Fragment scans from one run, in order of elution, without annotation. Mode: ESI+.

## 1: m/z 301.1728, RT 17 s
140.068|999,
184.094|481,
125.021|301,
96.922|173,
182.079|111,
191.040|100,
176.066|88,
80.948|83,
143.031|79,
164.921|68,
185.960|61,
135.003|43,
74.097|36,
114.893|31

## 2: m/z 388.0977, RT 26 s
268.055|999,
160.076|673,
226.045|141,
224.067|57,
149.019|52,
177.103|50,
250.043|50,
176.066|46,
135.003|43,
80.948|39,
269.060|38

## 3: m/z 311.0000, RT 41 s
182.997|999,
164.986|415,
185.012|399,
288.969|296,
182.081|283,
165.055|268,
136.076|229,
264.970|124,
306.980|106,
288.928|105,
56.965|93,
203.024|73,
201.007|67,
222.044|61,
103.018|61,
305.751|58,
170.936|54,
51.024|47

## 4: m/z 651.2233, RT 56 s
261.055|999,
447.134|591,
279.065|325,
188.071|187,
430.108|106,
217.065|96,
205.097|92,
243.044|82,
402.111|79,
316.061|75,
448.137|74,
262.059|51,
235.076|51

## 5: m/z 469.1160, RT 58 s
469.116|999,
283.036|290,
261.056|95,
301.045|88,
188.070|86,
308.030|73,
170.906|60

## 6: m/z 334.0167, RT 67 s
287.984|999,
224.023|873,
305.995|492,
198.043|205,
242.033|195,
206.013|183,
178.018|174,
180.033|165,
196.028|158,
269.974|61,
227.200|53,
188.070|49,
82.909|39,
53.027|32

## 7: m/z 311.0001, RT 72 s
224.023|999,
287.984|999,
305.995|354,
196.028|237,
242.034|200,
198.044|184,
178.017|175,
180.033|174,
206.013|167,
269.975|73,
310.999|40,
288.988|40,
288.017|36,
208.029|31

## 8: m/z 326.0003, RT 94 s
223.028|999,
241.039|451,
302.984|354,
320.995|210,
247.119|196,
205.018|129,
298.937|79,
226.916|57,
274.906|42,
298.689|42,
261.095|39,
288.737|34

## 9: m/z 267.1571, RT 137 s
267.156|999,
220.905|108,
209.076|89,
173.012|77,
71.086|67,
81.070|61,
189.909|55

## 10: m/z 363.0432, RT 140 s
353.059|999,
363.044|520,
335.048|361,
208.039|246,
226.051|142,
186.052|99,
84.960|81,
317.035|72,
354.063|70,
180.045|63,
198.055|57,
271.086|41,
289.096|39,
344.053|39,
278.011|31

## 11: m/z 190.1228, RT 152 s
174.091|999,
190.122|911,
167.977|505,
139.982|363,
175.095|314,
116.966|176,
148.076|129,
105.963|122,
144.045|91,
121.966|43,
134.060|40,
138.986|39,
84.960|37,
160.075|36,
88.952|36,
56.965|31

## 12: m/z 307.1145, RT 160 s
307.115|999,
190.032|38,
204.045|36,
140.955|30

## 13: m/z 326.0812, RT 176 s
259.075|999,
230.049|552,
248.059|254,
277.085|238,
134.013|204,
261.055|165,
116.002|140,
303.064|117,
160.028|115,
97.991|92,
142.018|52,
279.064|50,
298.936|48,
231.052|46,
260.078|41,
128.002|31,
262.059|31

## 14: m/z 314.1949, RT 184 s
149.060|999,
273.084|956,
131.070|106,
268.910|85,
250.939|77,
232.930|70,
105.033|63,
250.898|62,
234.196|60,
159.807|54,
116.963|50

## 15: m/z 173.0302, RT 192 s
150.014|999,
122.019|571,
148.977|211,
132.004|192,
99.003|115,
130.966|84,
125.961|73,
107.950|43,
130.039|38,
149.940|36,
89.940|32

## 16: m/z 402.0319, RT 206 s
379.016|999,
361.005|198,
299.058|168,
317.069|119,
380.020|77,
397.026|70,
213.007|40

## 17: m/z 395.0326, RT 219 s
385.049|999,
367.039|544,
140.068|331,
386.053|71,
297.073|60,
368.041|54,
349.028|52,
199.922|41,
129.875|39,
76.974|34,
273.161|33

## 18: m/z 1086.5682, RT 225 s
518.225|999,
500.214|964,
536.234|533,
516.186|260,
519.227|100,
534.198|84,
501.216|78,
517.191|73,
161.133|69,
537.237|61,
554.254|49,
364.060|48,
175.110|47,
126.022|44,
60.052|36,
92.106|36

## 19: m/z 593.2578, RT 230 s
344.173|999,
552.230|776,
343.165|398,
570.242|149,
553.233|130,
468.250|116,
345.177|101,
285.161|69,
469.257|61,
534.221|60

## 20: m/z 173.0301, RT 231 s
150.014|999,
122.019|611,
132.004|184,
148.977|137,
99.003|78,
130.040|70,
130.966|52,
107.951|33,
125.961|31

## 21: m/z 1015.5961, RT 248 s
462.267|999,
337.252|420,
126.022|288,
480.278|208,
319.242|203,
227.143|133,
209.133|130,
208.064|102,
463.270|97,
199.148|61,
213.164|60,
498.288|59,
227.179|51,
159.117|49,
338.255|38,
211.147|38

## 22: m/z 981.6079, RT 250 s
462.267|999,
337.252|470,
463.268|346,
126.022|341,
319.241|213,
480.277|205,
209.132|196,
338.256|138,
227.142|74,
498.290|61,
208.064|57,
481.278|47,
213.163|47,
446.293|45,
973.918|41,
495.325|39,
294.875|39,
180.088|38,
68.918|32,
86.036|31

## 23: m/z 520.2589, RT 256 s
148.004|999,
497.242|644,
451.237|248,
433.226|240,
479.231|217,
415.215|112,
498.245|97,
397.204|64,
469.248|45,
502.259|44

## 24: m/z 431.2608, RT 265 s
431.261|999,
339.215|482,
172.953|257,
115.037|146,
311.151|136,
90.977|62,
391.120|62,
190.962|57,
409.132|51,
317.086|41,
97.025|37,
129.948|32

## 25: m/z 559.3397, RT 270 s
559.334|999,
253.195|288,
488.282|98,
506.291|87,
254.199|81,
190.885|71,
504.319|65,
486.343|62,
254.929|61,
348.150|57,
271.205|55,
115.140|54,
84.074|52

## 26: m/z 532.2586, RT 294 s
463.237|999,
445.226|286,
464.240|142,
481.245|41,
486.251|39,
446.229|37

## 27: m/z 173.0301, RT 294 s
150.014|999,
122.019|560,
132.004|161,
148.977|110,
99.003|104,
130.039|55,
130.966|41,
86.096|33

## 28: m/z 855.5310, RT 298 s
447.248|999,
465.252|434,
448.252|114,
429.231|64,
466.256|55,
411.221|46

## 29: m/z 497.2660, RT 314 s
497.264|999,
301.119|119,
367.202|90,
451.244|31,
479.252|25,
171.056|20,
408.713|18,
395.196|18,
175.968|15,
467.556|14,
264.736|13,
90.976|13,
193.109|11,
50.950|10

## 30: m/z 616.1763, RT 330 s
616.177|999,
557.164|455,
498.151|97,
558.167|83,
59.050|22,
499.158|17,
557.077|14

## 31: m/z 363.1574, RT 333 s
363.157|999,
227.105|566,
90.977|373,
159.042|347,
158.964|212,
124.952|67,
142.963|60,
131.086|57,
226.952|49,
138.114|38,
116.922|37,
83.893|33,
138.939|32,
111.115|32

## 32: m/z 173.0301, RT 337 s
150.014|999,
122.019|524,
132.004|155,
148.977|139,
99.003|95,
149.940|74,
86.096|49,
130.966|39,
130.039|37

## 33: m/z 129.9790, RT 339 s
87.004|999,
113.964|345,
96.009|140,
84.081|75,
77.999|52,
86.006|47

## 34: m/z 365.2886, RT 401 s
365.289|999,
83.022|135,
305.255|93,
90.977|16,
248.028|9,
224.941|8,
127.930|8,
204.908|8,
228.889|7,
94.123|7,
100.122|7

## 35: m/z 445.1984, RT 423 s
445.198|999,
90.977|110,
425.314|36,
217.788|32

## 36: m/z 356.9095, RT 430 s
90.977|999,
220.935|546,
288.921|199

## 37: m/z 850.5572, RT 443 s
146.982|999,
86.097|659,
184.073|569,
599.502|125,
782.567|107,
328.727|68,
60.993|56

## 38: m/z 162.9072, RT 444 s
105.033|999,
122.070|296,
103.039|234,
139.982|199

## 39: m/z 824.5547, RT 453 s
184.073|999,
86.096|341,
146.982|265,
125.000|45

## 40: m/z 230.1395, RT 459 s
230.140|999,
184.889|276,
148.087|215,
121.973|165,
165.963|136,
71.094|30,
91.127|29,
78.947|28
